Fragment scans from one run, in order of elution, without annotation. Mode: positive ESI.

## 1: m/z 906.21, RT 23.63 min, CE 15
355.06	100
341.01	89
429.07	69
281.04	63
221.08	57
906.22	28
207.02	27
356.06	27
431.07	26
266.99	25
430.07	24
342.01	23
357.05	20
222.08	20

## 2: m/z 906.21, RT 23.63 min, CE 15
341.01	100
355.06	89
429.07	77
281.04	42
221.08	42
357.05	39
430.07	38
906.22	38
431.07	27
266.99	26
356.06	26
400.97	25
342.00	19
343.01	17

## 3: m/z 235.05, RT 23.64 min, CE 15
138.95	100
165.96	97
149.78	81
104.56	78
215.04	75
220.13	75
208.17	69
202.91	62
110.98	47
156.96	47
92.04	46

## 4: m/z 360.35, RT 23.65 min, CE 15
360.35	100
268.29	25
91.05	21
269.30	12
202.08	9
268.30	7
277.42	5
101.49	5
150.10	4
279.13	4
164.37	3
240.26	3
280.30	3
76.96	3

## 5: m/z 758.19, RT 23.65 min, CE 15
281.04	100
341.00	46
221.08	32
282.04	29
758.18	29
147.06	25
355.06	17
266.99	14
342.01	14
207.03	13
429.07	11
415.02	10
503.09	10
326.96	9

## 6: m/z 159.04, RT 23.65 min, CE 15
119.46	100
131.88	100
106.78	64
103.02	57
139.88	45
144.17	45
62.99	36
103.02	21

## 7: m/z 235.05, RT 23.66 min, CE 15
235.05	100
113.00	84
191.07	64
159.04	48
88.08	36
191.01	28
91.05	26
134.13	23

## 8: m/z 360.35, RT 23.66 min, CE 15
360.35	100
268.29	88
91.05	13
241.27	8
269.30	7
279.13	7
360.58	6
91.03	5
269.30	4
293.31	4
193.98	4
122.08	4
177.05	3
138.95	3

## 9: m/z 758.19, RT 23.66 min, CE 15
281.04	100
341.01	59
147.06	46
415.02	31
758.18	30
221.08	28
282.04	27
73.05	19
342.01	16
355.06	16
207.03	15
221.08	15
429.07	15
503.08	14

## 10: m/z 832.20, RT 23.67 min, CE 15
281.04	100
355.06	84
221.08	56
266.99	35
341.00	30
357.05	28
147.06	24
207.03	23
832.20	20
342.00	18
356.06	17
73.05	14
819.11	14
351.35	14

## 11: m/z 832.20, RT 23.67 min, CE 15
355.06	100
281.04	61
221.08	48
266.99	45
341.00	35
832.19	20
147.06	18
356.06	18
832.21	17
415.02	16
73.05	15
207.02	15
357.06	14
325.97	12

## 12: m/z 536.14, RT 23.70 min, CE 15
281.04	100
326.96	44
282.04	32
147.06	26
265.01	22
141.75	16
149.04	16
207.03	16
147.07	14
139.80	13
244.02	13
518.03	12
92.33	12
336.46	11

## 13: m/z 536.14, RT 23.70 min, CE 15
281.04	100
282.04	28
147.06	28
326.95	19
221.08	18
415.02	16
503.09	14
327.96	12
148.06	12
341.01	11
415.01	11
416.03	11
505.09	10
283.04	10

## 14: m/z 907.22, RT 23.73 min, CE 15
355.06	100
221.08	52
341.01	46
356.06	39
429.08	36
430.07	32
357.06	27
907.23	25
207.03	25
596.00	22
281.04	22
266.99	17
429.06	16
522.93	16

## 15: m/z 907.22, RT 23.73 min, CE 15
355.06	100
341.00	82
429.07	59
430.07	53
221.08	51
207.03	47
281.04	46
266.99	33
281.04	31
342.00	30
356.05	29
432.07	29
73.05	25
208.03	25

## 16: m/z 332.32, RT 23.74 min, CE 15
332.32	100
240.26	42
91.05	19
241.26	8
138.95	7
73.04	4
275.11	4
71.08	3
89.78	3
261.06	3
122.96	3
165.50	2
78.73	2
153.89	2

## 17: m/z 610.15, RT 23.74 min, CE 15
355.06	100
266.99	57
356.06	33
281.04	33
221.08	26
610.15	14
147.06	13
73.05	13
268.99	12
282.04	12
357.06	11
283.04	9
400.97	9
267.99	9

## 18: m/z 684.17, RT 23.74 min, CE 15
341.01	100
429.07	58
342.01	55
207.03	50
355.06	43
684.17	38
266.99	29
430.07	28
343.00	27
147.06	26
221.08	26
281.04	23
431.07	16
400.97	15

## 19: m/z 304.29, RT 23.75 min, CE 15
212.23	100
304.28	95
304.29	46
91.05	34
123.09	21
204.36	21
176.43	16
156.96	16
219.32	16
250.96	12
91.23	10
63.52	8
131.02	8
105.87	8

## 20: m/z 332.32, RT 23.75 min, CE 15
332.32	100
240.26	62
91.05	19
241.27	12
138.95	7
92.06	4
119.08	4
117.00	3
182.00	3
217.02	2
189.00	2
261.05	2
170.72	2
180.99	2

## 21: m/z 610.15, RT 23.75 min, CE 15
355.06	100
266.99	63
221.08	39
281.04	38
356.06	31
400.97	22
357.06	18
147.06	13
73.05	10
326.95	9
282.04	9
610.16	8
415.02	8
283.04	7

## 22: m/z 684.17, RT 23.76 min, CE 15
341.00	100
221.08	56
429.07	54
342.01	49
355.06	39
684.17	36
207.03	34
147.06	27
400.97	25
281.04	23
266.99	22
430.07	20
431.08	11
343.00	10

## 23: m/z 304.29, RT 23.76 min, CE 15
304.29	100
212.23	50
91.05	36
213.23	29
304.30	24
252.94	19
304.28	19
214.24	14
156.96	14
209.97	13
138.95	6

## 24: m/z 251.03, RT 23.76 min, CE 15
90.57	100
94.06	97
195.38	97
208.82	93
86.77	91
202.06	87
112.78	86
148.63	86
98.50	85
111.01	83
199.68	79
213.10	79
63.18	71
213.82	70

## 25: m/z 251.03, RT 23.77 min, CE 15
232.21	100
224.42	81
191.00	62
241.89	49
200.24	40
244.11	36
221.07	33
140.07	27
216.15	27
106.67	27
75.07	26
222.30	24
224.38	24

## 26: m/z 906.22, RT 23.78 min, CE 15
355.05	100
221.08	93
429.07	88
281.04	66
341.01	63
342.01	54
341.00	45
906.22	40
357.05	32
356.06	29
430.07	29
266.99	29
431.07	23
400.97	19

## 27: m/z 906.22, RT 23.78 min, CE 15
429.07	100
341.00	65
355.06	55
221.08	49
281.04	47
906.22	33
357.06	33
207.03	30
431.07	28
266.99	24
906.20	23
430.07	23
356.06	22
222.08	22

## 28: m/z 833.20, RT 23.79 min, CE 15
355.06	100
281.04	79
221.08	43
356.05	35
266.99	26
341.00	25
207.03	17
263.20	15
147.06	13
282.04	13
746.35	13
283.04	12
415.02	12
380.73	11

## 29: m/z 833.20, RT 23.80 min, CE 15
355.06	100
281.04	65
221.08	59
356.06	54
833.20	39
282.04	31
147.06	25
207.03	21
266.99	20
415.02	18
357.06	16
326.95	15
341.01	15
309.45	15

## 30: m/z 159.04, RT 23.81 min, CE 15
68.15	100
92.12	77
100.56	76
101.01	76
76.78	60
111.44	55
76.03	53
63.59	52
78.15	48
130.24	47
65.00	46
107.24	46
116.86	46
75.60	44

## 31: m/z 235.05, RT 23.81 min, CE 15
160.05	100
113.00	57
54.50	51
128.03	49
200.28	47
235.06	46
58.07	43
120.43	39
133.67	39
161.02	38
178.96	37
145.50	34
179.96	32
169.65	29

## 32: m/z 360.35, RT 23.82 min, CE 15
360.35	100
268.29	23
269.29	12
269.88	8
289.86	5
166.96	5
110.35	5
167.96	4
268.29	4
125.72	4
91.06	3
101.04	3
200.97	3
204.97	3

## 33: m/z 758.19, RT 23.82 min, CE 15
281.04	100
341.01	55
282.04	41
147.06	37
221.08	35
207.03	30
326.96	29
758.19	26
355.06	25
283.04	23
343.00	18
266.99	14
504.08	14
430.07	13

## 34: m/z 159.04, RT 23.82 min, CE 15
129.04	100
87.03	63
107.80	55

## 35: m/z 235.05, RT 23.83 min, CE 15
203.82	100
195.15	77
190.98	63
184.95	50
123.12	46
117.00	37
124.22	37
106.06	35
116.07	33
138.95	33
62.52	31
235.06	29
138.37	27

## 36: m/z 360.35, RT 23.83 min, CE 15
360.35	100
268.29	56
92.06	7
91.05	7
269.30	6
269.29	6
248.19	6
136.11	5
204.97	4
280.11	4
258.12	4
198.29	3
180.61	3
73.05	3

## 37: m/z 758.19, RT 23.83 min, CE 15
281.04	100
341.00	54
221.08	39
282.04	31
207.03	24
283.04	23
429.07	20
355.06	19
147.06	17
504.08	15
415.02	15
342.00	12
505.08	12
758.19	11

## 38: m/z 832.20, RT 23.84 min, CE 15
355.06	100
281.04	67
266.99	57
221.08	50
341.01	34
357.05	31
147.06	24
207.03	22
356.05	19
73.05	18
94.76	18
832.20	17
83.20	17
356.06	16

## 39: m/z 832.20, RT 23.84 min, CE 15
355.06	100
281.04	86
282.04	41
832.20	38
356.06	35
221.08	34
266.99	27
341.00	25
357.05	21
147.06	18
207.03	16
222.08	15
342.00	15
341.01	14

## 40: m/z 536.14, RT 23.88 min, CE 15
281.04	100
282.04	32
341.00	29
147.06	24
160.05	22
415.94	18
316.28	17
409.67	17
117.61	16
298.88	16
283.04	15
473.85	14
143.91	13
417.02	13

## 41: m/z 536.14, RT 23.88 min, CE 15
281.04	100
147.06	33
282.04	25
326.95	15
415.02	14
207.03	11
283.04	9
237.07	7
285.84	7
417.03	6
299.05	6
149.06	5
149.04	5
342.00	5

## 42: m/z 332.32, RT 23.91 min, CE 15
332.32	100
240.26	63
91.05	27
241.26	12
138.95	9
122.95	4
261.05	4
156.96	4
159.04	3
54.71	3
161.29	3
55.13	3
102.98	3
67.70	3

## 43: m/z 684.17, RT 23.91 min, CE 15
341.01	100
429.07	67
221.08	37
355.06	36
147.06	28
207.03	26
684.17	26
342.00	24
343.00	23
430.07	22
266.99	19
431.07	17
73.05	16
281.04	15

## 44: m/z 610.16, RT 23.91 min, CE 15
355.06	100
266.99	76
281.04	54
221.08	38
147.06	30
356.06	29
267.99	24
357.05	21
400.97	17
250.96	11
282.04	10
222.68	9
283.04	8
222.07	8

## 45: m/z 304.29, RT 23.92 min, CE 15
304.29	100
91.05	44
212.23	39
92.06	14
265.11	11
115.08	7
212.26	6
250.96	6
180.99	6
219.01	6
263.03	6
252.94	5
174.55	5
93.52	4

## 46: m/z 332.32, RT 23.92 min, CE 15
332.32	100
240.26	64
91.05	29
241.26	18
261.05	6
304.61	4
219.01	4
138.94	3
162.99	2
117.00	2
164.96	2
119.08	2
182.99	2
293.04	1

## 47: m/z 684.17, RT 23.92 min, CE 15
341.01	100
429.07	57
342.00	42
355.06	35
684.17	32
221.08	31
266.99	22
430.07	22
281.04	18
324.97	17
147.06	17
356.06	16
400.97	14
207.03	14

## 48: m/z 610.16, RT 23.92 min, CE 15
355.06	100
266.99	62
281.04	42
221.08	25
357.06	17
326.95	17
147.06	16
400.97	15
356.05	13
356.06	12
402.97	11
222.08	11
268.00	10
268.99	9

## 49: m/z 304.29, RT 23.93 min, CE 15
304.29	100
212.23	33
156.96	15
249.07	15
138.95	14
282.35	11
213.23	10
185.00	9
298.94	7
95.25	6
91.05	6
62.99	5
108.96	5
81.07	5

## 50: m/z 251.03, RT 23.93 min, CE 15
161.43	100
68.08	94
69.13	82
82.16	78
81.14	72
53.98	70
214.02	69
65.95	68
221.24	65
219.66	64
59.21	61
114.97	61
52.40	61
89.19	61

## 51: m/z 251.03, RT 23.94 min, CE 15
117.00	100
119.12	81
191.47	73
149.29	64
82.61	53
212.93	53
186.52	41
191.16	40
141.60	33
138.33	32
211.09	30
204.59	27
205.09	26
59.11	25

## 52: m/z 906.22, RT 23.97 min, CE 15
355.06	100
341.01	93
221.08	84
429.07	83
281.04	80
906.22	56
266.99	43
342.00	36
430.07	32
431.07	28
539.02	26
147.06	23
356.06	22
441.46	21

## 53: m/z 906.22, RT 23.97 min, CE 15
355.06	100
341.01	80
906.21	50
221.08	48
429.07	46
430.07	38
356.05	34
343.01	34
207.03	26
266.99	23
281.04	23
342.00	22
222.08	20
73.05	20

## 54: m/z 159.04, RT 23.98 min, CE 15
61.93	100
56.70	98
51.51	85
112.69	85
77.62	81
149.10	80
159.24	76
61.78	73
69.60	72
137.30	72
117.00	70
92.16	69
128.84	69
82.66	67

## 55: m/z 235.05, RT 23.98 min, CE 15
85.21	100
164.96	88
139.94	83
152.77	69
138.95	55
91.26	54
147.25	47
84.31	45
91.23	45
153.29	43
78.98	42
235.05	32
193.03	31
118.28	29

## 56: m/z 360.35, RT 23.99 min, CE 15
360.35	100
268.29	34
268.29	21
91.05	14
269.30	7
65.51	6
108.04	5
188.90	5
247.89	4
269.30	4
153.10	4
220.97	4
314.65	4
360.16	3

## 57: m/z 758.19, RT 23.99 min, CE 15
281.04	100
341.00	42
147.06	29
282.04	24
207.03	23
415.02	22
758.18	22
221.08	20
429.07	18
355.06	17
503.09	16
326.95	16
342.01	16
283.04	15

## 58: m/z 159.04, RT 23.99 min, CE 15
131.02	100
91.42	58
133.03	52
141.04	42
159.04	32
129.09	23
85.23	20
85.69	20

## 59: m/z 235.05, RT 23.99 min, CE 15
78.51	100
138.95	96
205.76	94
70.07	74
166.94	59
205.14	44
207.09	41
219.01	41
69.49	35
136.08	33

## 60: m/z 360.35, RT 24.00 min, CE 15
360.35	100
268.29	40
91.05	14
268.80	11
269.29	8
54.43	6
88.08	5
182.95	4
169.12	3
278.89	3
180.98	3
269.32	3
284.19	3
279.13	2

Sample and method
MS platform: Waters SYNAPT G2-S
